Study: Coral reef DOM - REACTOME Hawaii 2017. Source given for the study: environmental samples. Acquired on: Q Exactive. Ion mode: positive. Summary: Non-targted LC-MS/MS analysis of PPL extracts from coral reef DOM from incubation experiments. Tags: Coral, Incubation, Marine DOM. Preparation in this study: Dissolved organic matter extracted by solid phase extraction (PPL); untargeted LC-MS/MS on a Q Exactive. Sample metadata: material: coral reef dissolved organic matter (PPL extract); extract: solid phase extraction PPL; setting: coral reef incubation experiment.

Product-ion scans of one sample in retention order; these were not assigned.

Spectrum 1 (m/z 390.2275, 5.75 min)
     Mass    I(rel)
-------------------
  84.0809         1
  88.0757        17
 102.0913         3
 107.0490         2
 135.0804        27
 161.0960         1
 173.0961        14
 195.1016         1
 209.1172        14
 372.2174         2
 390.2276       100

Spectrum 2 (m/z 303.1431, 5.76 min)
     Mass    I(rel)
-------------------
 102.0917         1
 111.0076         3
 113.0232         3
 129.0182       100
 139.0025        11
 147.0288         6
 157.0133        24
 175.0240         1
 183.0653        12
 185.0809        50
 201.0755         2
 203.0913        10
 211.0596         2
 216.1492         2
 257.1359         2
 285.1324         6
 303.1396         3

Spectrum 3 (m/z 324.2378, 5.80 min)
     Mass    I(rel)
-------------------
  75.0443        15
  87.0441         1
  91.0389         1
  97.0648         8
  99.0804         4
 101.0961         2
 113.0597         3
 115.0754        36
 117.0910        27
 131.0704         1
 133.0859        18
 145.0860         1
 157.1223         2
 173.1173         6
 175.1328         6
 191.1278         7
 233.1747         1
 249.1696         3
 307.2109       100

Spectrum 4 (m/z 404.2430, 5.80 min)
     Mass    I(rel)
-------------------
  84.0808        10
 102.0913        21
 107.0490         1
 135.0803        17
 173.0961        12
 209.1172         8
 386.2332         1
 404.2433       100

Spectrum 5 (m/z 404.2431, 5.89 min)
     Mass    I(rel)
-------------------
  84.0809        12
 102.0914        24
 103.0389         1
 107.0492         3
 135.0805        15
 145.0648         3
 173.0962        10
 209.0821         2
 209.1173         7
 386.2356         1
 404.2462       100

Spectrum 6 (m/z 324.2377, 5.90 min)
     Mass    I(rel)
-------------------
  75.0443        22
  85.0648         1
  87.0440         3
  87.0806         2
  91.0390         2
  97.0648        19
  99.0804         6
 101.0962         3
 102.0915         2
 113.0597         8
 115.0754        84
 117.0910        25
 131.0703         5
 132.0739         3
 133.0860        26
 145.0860        14
 157.1221         1
 173.1174        11
 175.1329         5
 191.1278        11
 231.1592         1
 244.0157         4
 249.1694         3
 279.1799         4
 307.2110       100

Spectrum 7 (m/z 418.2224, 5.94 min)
     Mass    I(rel)
-------------------
  84.0809        10
 102.0913        19
 107.0490         1
 135.0804         9
 173.0962        11
 223.0966        15
 372.2174         1
 400.2120         1
 418.2225       100

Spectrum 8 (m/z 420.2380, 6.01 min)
     Mass    I(rel)
-------------------
  84.0808         1
  88.0757         3
 102.0913         6
 107.0490         2
 118.0861         1
 135.0804        29
 173.0961         2
 191.1065         2
 209.1172        15
 402.2289         1
 420.2395       100

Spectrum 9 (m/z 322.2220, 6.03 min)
     Mass    I(rel)
-------------------
  75.0443        19
  83.0493         5
  85.0649         1
  87.0441        11
  95.0492         2
  97.0648        12
  99.0440         2
  99.0805         2
 101.0597         5
 101.0961         1
 103.0392         1
 111.0441         2
 113.0597        13
 115.0754        24
 129.0546       100
 131.0703        21
 159.1015         2
 169.0862         1
 171.1017         5
 187.0966         6
 189.1122        43
 247.1539        20
 305.1953        37
 322.2224         9

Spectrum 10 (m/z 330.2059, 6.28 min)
     Mass    I(rel)
-------------------
  84.0808        10
 102.0913        20
 107.0491         2
 135.0804        20
 178.1225         1
 196.1334         1
 241.1224         1
 267.1376         8
 312.1944         1
 330.2060       100

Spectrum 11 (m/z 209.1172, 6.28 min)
     Mass    I(rel)
-------------------
  95.0491         2
 107.0491        14
 135.0804       100
 209.1173        15

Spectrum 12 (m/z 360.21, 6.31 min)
     Mass    I(rel)
-------------------
  75.0444         1
  90.9945         3
  93.0102        83
  99.0804         3
 101.0961         4
 109.0051         2
 115.0754         4
 117.0910        49
 149.0365         3
 151.0521       100
 169.0626         3
 175.1329         9
 209.0940        30
 227.1046        18
 233.1749         1
 267.1355         3
 343.1885        33

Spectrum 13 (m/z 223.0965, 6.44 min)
     Mass    I(rel)
-------------------
  95.0491         3
 107.0491        22
 135.0804       100
 223.0966        63

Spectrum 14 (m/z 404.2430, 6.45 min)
     Mass    I(rel)
-------------------
  84.0808         5
 100.0756         3
 102.0913        39
 107.0490         2
 131.0491         2
 135.0804         2
 145.0647         3
 145.1012         1
 147.0802         1
 173.0961        10
 209.1172         1
 218.1541         1
 236.1645        61
 386.2329         1
 404.2433       100

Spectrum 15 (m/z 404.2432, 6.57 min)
     Mass    I(rel)
-------------------
  84.0809         3
  91.0542         4
 102.0913         8
 107.0491         2
 119.0492        71
 121.0648         1
 131.0491         6
 133.0648         1
 135.0804         3
 145.0648         1
 147.0804         2
 149.0598        12
 161.0961        59
 173.0961         5
 191.1066         7
 193.0859         8
 196.1332         5
 209.1173         5
 386.2340         1
 404.2460       100

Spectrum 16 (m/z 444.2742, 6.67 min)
     Mass    I(rel)
-------------------
  75.0442         1
  81.0700         1
  83.0492         2
  84.0808         7
  87.0442         1
  87.0806         1
  97.0648         7
  99.0805         1
 102.0913        19
 113.0597         3
 115.0754        33
 117.0548         1
 117.0910         5
 127.0753         1
 131.0704         1
 133.0649         1
 133.0857         1
 135.0803         1
 147.0803         1
 161.0961         1
 164.1071         1
 173.0962         5
 173.1174         2
 175.1118         7
 175.1331         1
 189.1129         1
 191.1081         1
 191.1252         1
 209.1175         2
 213.1275         3
 236.1641         1
 249.1481         4
 363.2368         1
 380.2623         1
 426.2640         1
 444.2747       100

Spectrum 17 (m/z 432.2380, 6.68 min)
     Mass    I(rel)
-------------------
  84.0808        10
 102.0913        20
 103.0389         2
 107.0491         1
 135.0804        10
 173.0961        12
 177.0908         1
 237.1121        12
 414.2279         1
 432.2382       100

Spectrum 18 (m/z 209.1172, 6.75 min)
     Mass    I(rel)
-------------------
  95.0491         2
 107.0491        14
 135.0803       100
 209.1173        14

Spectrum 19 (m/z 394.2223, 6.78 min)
     Mass    I(rel)
-------------------
  84.0808         3
 102.0913         8
 107.0491         5
 135.0804        46
 145.0648         3
 161.0960         1
 181.0414         3
 191.1064         1
 199.0521         2
 209.1172       100
 358.2013         1

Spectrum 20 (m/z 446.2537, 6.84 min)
     Mass    I(rel)
-------------------
  83.0492         1
  84.0809        11
 102.0913        23
 117.0546        18
 135.0804         3
 164.1070         1
 173.0962        10
 191.1066         1
 428.2438         1
 446.2539       100

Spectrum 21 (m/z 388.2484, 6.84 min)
     Mass    I(rel)
-------------------
  84.0809         9
 102.0914        19
 104.9826         1
 107.0491         1
 135.0805        15
 159.0439         1
 164.1068         1
 173.0962         7
 179.0198         1
 193.1225         7
 307.1687         1
 370.2390         1
 388.2481       100

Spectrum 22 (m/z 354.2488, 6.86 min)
     Mass    I(rel)
-------------------
  85.0649         1
  87.0441        26
  99.0804         2
 101.0961         1
 115.0755         4
 117.0910        27
 145.0860       100
 163.0968         2
 175.1329         8
 203.1278         3
 233.1746         1
 319.1546         1
 337.2220         8

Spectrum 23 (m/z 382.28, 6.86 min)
     Mass    I(rel)
-------------------
  75.0443        30
  81.0700         2
  84.0809         2
  87.0440         4
  87.0804         2
  91.0389         3
  97.0648        22
  99.0804        12
 101.0961         8
 102.0913         4
 113.0596        14
 115.0754        91
 117.0910       100
 131.0701         3
 133.0859        47
 135.0804         2
 135.1016         3
 145.0860         8
 157.1221         3
 173.1173        31
 175.1329        24
 191.1278        23
 193.1434         3
 231.1590         4
 233.1747         3
 249.1695        18
 255.1559         2
 271.1512         9
 307.2111        10
 329.1948         9
 340.2281         8
 347.1856         2
 365.1622         3
 365.2535        96
 378.1672         4
 379.1760         3

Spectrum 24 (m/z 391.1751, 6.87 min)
     Mass    I(rel)
-------------------
 107.0491         7
 135.0804        61
 149.0234         2
 209.1173        19
 223.0966       100

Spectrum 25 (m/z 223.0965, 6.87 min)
     Mass    I(rel)
-------------------
  95.0491         3
 107.0491        22
 135.0804       100
 223.0967        65

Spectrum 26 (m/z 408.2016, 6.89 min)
     Mass    I(rel)
-------------------
 107.0491         3
 135.0804        30
 209.1173        22
 223.0966       100

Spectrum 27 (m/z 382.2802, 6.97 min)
     Mass    I(rel)
-------------------
  75.0443        29
  81.0701         2
  85.0649         1
  87.0442         4
  87.0805         2
  91.0392         2
  95.0492         1
  97.0648        19
  99.0804        12
 101.0962         8
 102.0913         1
 113.0597        16
 115.0754        80
 117.0910       100
 131.0704         2
 133.0859        46
 135.1017         3
 145.0861         2
 157.1224         4
 159.1380         1
 173.1174        27
 175.1329        23
 189.1126         2
 191.1278        19
 193.1431         3
 231.1593         4
 233.1747         4
 249.1696        15
 307.2113         9
 347.1487         1
 347.1858         1
 365.2537        95
 382.2822         1

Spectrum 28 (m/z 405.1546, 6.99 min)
     Mass    I(rel)
-------------------
  84.0809         1
 102.0913         2
 107.0491         5
 135.0805        34
 159.0806         2
 205.0860         5
 223.0967       100
 373.1649         1

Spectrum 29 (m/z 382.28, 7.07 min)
     Mass    I(rel)
-------------------
  75.0443        29
  79.0544         2
  81.0699         3
  83.0493         2
  84.0809         2
  85.0650         2
  87.0441         4
  91.0389         2
  97.0648        22
  99.0804        13
 101.0598         2
 101.0960         6
 102.0915         2
 113.0597        11
 115.0754        93
 117.0910       100
 131.0704         4
 133.0860        38
 135.0804         2
 135.1016         2
 157.1223         4
 173.1173        26
 175.1329        26
 191.1278        17
 193.1436         3
 231.1590         4
 233.1749         4
 249.1696        15
 301.1434         2
 307.2105        10
 319.1536         3
 329.1742         2
 347.1479         3
 347.1837         3
 365.1609         4
 365.2536        88

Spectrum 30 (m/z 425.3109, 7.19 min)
     Mass    I(rel)
-------------------
  81.0700         2
  83.0492         2
  85.0649         2
  87.0442         1
  97.0648         3
  99.0804        10
 101.0961         5
 115.0754        17
 117.0910       100
 143.1067         1
 157.1224         4
 175.1329        30
 233.1748         9
 251.1849         2
 283.1434         4
 291.2160         1
 341.1855         2
 387.2354         4

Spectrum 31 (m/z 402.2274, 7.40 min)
     Mass    I(rel)
-------------------
  84.0808        12
  91.0542         1
 102.0913        24
 119.0855         1
 147.0804         2
 173.0961        12
 179.0704         1
 207.1017        26
 279.1372         1
 339.1588         1
 384.2168         1
 402.2276       100

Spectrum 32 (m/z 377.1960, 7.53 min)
     Mass    I(rel)
-------------------
  91.0542         7
 107.0491         2
 119.0492       100
 121.0649         1
 131.0492        10
 133.1011         1
 135.0804         2
 145.0648         3
 147.0804         1
 149.0598        16
 149.0959         1
 159.0809         1
 161.0962        98
 173.0962         8
 191.1066        14
 209.1173        13

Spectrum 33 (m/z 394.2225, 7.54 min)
     Mass    I(rel)
-------------------
  91.0542         4
 107.0490         1
 119.0492        70
 131.0492         7
 135.0804         1
 145.0648         1
 149.0598        16
 161.0961       100
 173.0961         6
 191.1067        24
 209.1173        32

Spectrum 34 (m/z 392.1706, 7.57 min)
     Mass    I(rel)
-------------------
 107.0490         2
 119.0857         1
 135.0804         9
 147.0808         2
 149.0237         2
 193.0860       100
 223.0967        48
 392.1712        13

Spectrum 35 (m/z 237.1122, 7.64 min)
     Mass    I(rel)
-------------------
  95.0491         3
 103.0390        32
 107.0491        19
 135.0804       100
 149.0961         2
 237.1121        55

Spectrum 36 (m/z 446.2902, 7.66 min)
     Mass    I(rel)
-------------------
  75.0442         2
  84.0809         8
 102.0913        23
 104.9827         1
 107.0491         1
 117.0910         3
 135.0804        14
 149.0960         1
 173.0961        10
 175.1116         1
 191.1070         1
 209.1171         1
 251.1640         3
 404.2434         5
 411.1878         1
 428.2800         1
 446.2902       100

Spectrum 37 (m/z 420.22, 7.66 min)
     Mass    I(rel)
-------------------
  83.0494         1
  84.0809        11
 102.0913        22
 107.0492         1
 115.0755         1
 117.0910         3
 133.0648         1
 135.0804        21
 136.9548         2
 145.0650         1
 173.0962         9
 189.0911         9
 223.0965         1
 225.0943         3
 237.1123         1
 402.2070         1
 420.2205       100

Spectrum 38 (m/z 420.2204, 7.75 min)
     Mass    I(rel)
-------------------
  84.0809        10
 102.0913        21
 107.0492         1
 133.0646         1
 135.0804        19
 173.0961         9
 225.0944         3
 402.2100         1
 420.2206       100

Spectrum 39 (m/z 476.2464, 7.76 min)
     Mass    I(rel)
-------------------
  75.0265         2
  83.0493         2
  84.0809        10
  87.0440         1
 102.0913        19
 103.0212         1
 104.9828         1
 115.0753         1
 117.0910         1
 127.0750         1
 135.0805         2
 145.0646         1
 147.0474        16
 151.0520         1
 164.1069         1
 165.0135         1
 173.0962         8
 191.1065         1
 263.1096         1
 420.2208         1
 447.3464         1
 458.2372         2
 476.2464       100

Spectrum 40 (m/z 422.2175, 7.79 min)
     Mass    I(rel)
-------------------
 103.0389         7
 107.0490         5
 135.0804        68
 209.1173        73
 237.1120       100
 422.2161         2
